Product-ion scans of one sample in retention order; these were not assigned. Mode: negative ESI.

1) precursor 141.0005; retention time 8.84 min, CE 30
[80.0370, 89], [136.2520, 93], [137.0754, 100]

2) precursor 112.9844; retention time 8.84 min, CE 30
[82.2806, 97], [99.8958, 100]

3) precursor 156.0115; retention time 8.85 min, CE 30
[92.0493, 38], [129.0447, 1], [156.0115, 100]

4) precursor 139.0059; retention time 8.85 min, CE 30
[89.7713, 4], [96.9588, 100], [139.0056, 42]

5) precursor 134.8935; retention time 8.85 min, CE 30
[91.0152, 1], [130.0815, 2], [134.8936, 100]

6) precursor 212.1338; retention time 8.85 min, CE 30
[92.0493, 26], [134.0271, 5], [136.0428, 20], [141.0006, 26], [146.0964, 45], [148.1122, 100], [156.0116, 19]

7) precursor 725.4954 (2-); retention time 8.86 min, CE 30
[78.9577, 4], [152.9947, 18], [279.2329, 83], [280.2365, 7], [281.2486, 100], [282.2520, 5], [415.2257, 14], [417.2415, 9], [725.4993, 3]

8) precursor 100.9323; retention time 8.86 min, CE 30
[99.9246, 74], [100.9323, 100]

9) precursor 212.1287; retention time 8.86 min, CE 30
[92.0493, 32], [134.0273, 6], [136.0427, 23], [141.0004, 31], [146.0964, 43], [148.1122, 100], [156.0115, 22]

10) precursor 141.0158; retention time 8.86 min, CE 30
[79.0159, 100], [84.1360, 97]

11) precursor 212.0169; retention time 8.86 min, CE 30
[92.0493, 29], [134.0269, 6], [136.0427, 22], [141.0005, 32], [146.0965, 42], [148.1122, 100], [156.0113, 19]

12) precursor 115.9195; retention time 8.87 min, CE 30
[75.1381, 10], [76.4352, 11], [79.3001, 11], [85.2164, 12], [89.0134, 47], [106.1790, 13], [115.9194, 100]

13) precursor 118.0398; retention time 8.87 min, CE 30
[91.0289, 54], [100.8794, 10], [100.9255, 10], [118.0399, 100]

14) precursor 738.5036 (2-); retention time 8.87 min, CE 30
[78.9577, 3], [152.9949, 17], [279.2330, 100], [280.2369, 6], [281.2487, 53], [282.2520, 3], [307.2644, 48], [309.2804, 9], [415.2263, 16], [417.2405, 4], [443.2579, 3]

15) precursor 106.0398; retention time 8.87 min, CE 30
[83.1260, 3], [97.1444, 4], [106.0399, 100]

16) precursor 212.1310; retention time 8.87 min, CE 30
[92.0493, 30], [136.0425, 21], [141.0004, 33], [146.0964, 45], [148.1121, 100], [156.0114, 20]

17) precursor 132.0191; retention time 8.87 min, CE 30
[77.0129, 45], [91.0288, 100], [111.0347, 39]

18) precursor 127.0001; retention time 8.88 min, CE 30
[70.7159, 99], [73.0631, 98], [80.2204, 100]

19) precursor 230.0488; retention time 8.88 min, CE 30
[74.4234, 29], [84.7583, 31], [100.2619, 31], [108.3231, 32], [120.1493, 26], [162.9973, 26], [217.9911, 100]

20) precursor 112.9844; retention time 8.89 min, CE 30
[76.8168, 84], [100.6157, 100]

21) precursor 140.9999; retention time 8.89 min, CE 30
[71.7126, 100], [84.9445, 92]

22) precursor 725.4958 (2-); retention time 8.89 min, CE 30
[152.9949, 19], [279.2330, 90], [280.2359, 5], [281.2486, 100], [282.2519, 7], [415.2242, 13], [417.2422, 7], [725.4952, 7]

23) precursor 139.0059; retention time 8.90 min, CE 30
[96.9589, 100], [99.4390, 3], [139.0059, 40]

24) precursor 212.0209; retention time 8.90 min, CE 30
[92.0493, 29], [134.0268, 6], [136.0427, 18], [141.0004, 31], [146.0964, 44], [148.1121, 100], [156.0116, 21]

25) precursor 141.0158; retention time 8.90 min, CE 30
[78.3264, 100]

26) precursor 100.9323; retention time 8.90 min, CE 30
[99.9246, 76], [100.9323, 100]

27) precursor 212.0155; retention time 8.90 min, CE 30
[92.0494, 28], [136.0427, 24], [141.0003, 28], [146.0965, 47], [148.1122, 100], [156.0115, 22]

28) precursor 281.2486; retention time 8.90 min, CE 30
[110.0342, 1], [281.2487, 100]

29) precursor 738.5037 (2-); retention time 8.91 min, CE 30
[78.9576, 4], [152.9949, 19], [279.2329, 100], [280.2362, 7], [281.2487, 57], [305.2486, 8], [307.2645, 37], [309.2796, 10], [415.2271, 16], [417.2428, 4], [738.5023, 4]

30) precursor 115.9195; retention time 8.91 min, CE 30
[77.0349, 7], [89.0134, 43], [99.9246, 30], [115.9196, 100]

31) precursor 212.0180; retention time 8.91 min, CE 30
[92.0493, 31], [136.0427, 25], [141.0005, 30], [146.0965, 45], [148.1122, 100], [156.0116, 19]

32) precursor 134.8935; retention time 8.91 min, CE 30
[78.9447, 1], [99.9244, 2], [123.8735, 1], [134.8936, 100]

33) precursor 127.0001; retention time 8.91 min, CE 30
[72.0302, 95], [90.9136, 83], [99.0050, 86], [114.0042, 100]

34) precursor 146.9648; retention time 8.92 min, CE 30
[98.7172, 94], [100.8011, 100], [110.4802, 85], [127.2603, 97]

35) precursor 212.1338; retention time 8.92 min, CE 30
[92.0493, 33], [136.0428, 25], [141.0004, 34], [146.0965, 47], [148.1121, 100], [156.0115, 22]

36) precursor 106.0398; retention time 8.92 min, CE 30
[75.0618, 3], [90.0086, 3], [106.0399, 100]

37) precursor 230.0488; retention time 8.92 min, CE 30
[73.1905, 43], [79.2229, 40], [84.7515, 44], [85.3424, 56], [133.8091, 46], [177.4047, 57], [184.0430, 56], [217.5652, 100]

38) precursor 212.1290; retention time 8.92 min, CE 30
[92.0492, 30], [134.0269, 6], [136.0427, 21], [141.0003, 31], [146.0966, 41], [148.1122, 100], [156.0115, 19]

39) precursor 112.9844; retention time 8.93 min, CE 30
[71.2234, 84], [74.1165, 91], [74.3807, 87], [76.1213, 92], [76.5517, 87], [77.8418, 92], [79.2365, 83], [79.2743, 99], [79.6786, 95], [82.3174, 91], [83.1446, 90], [83.4198, 87], [84.7753, 84], [92.5341, 85], [93.7473, 83], [100.0461, 100], [101.1303, 91], [102.9887, 88], [105.4224, 83]

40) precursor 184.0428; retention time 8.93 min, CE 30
[76.9687, 5], [94.8854, 1], [94.9791, 2], [116.9275, 1], [142.8356, 1], [166.0320, 13], [182.0268, 2], [184.0428, 100]

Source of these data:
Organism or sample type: Homo sapiens
MS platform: Thermo Q Exactive HF hybrid Orbitrap
Study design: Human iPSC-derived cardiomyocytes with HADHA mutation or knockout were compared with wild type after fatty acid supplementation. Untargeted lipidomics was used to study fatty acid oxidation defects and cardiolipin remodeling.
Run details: material: iPSC-derived cardiomyocytes; method: reversed phase C18, negative mode; mass range: lowmz; treatment: fatty acid supplementation; time: 12 days; genotype: HADHA mutant
Project: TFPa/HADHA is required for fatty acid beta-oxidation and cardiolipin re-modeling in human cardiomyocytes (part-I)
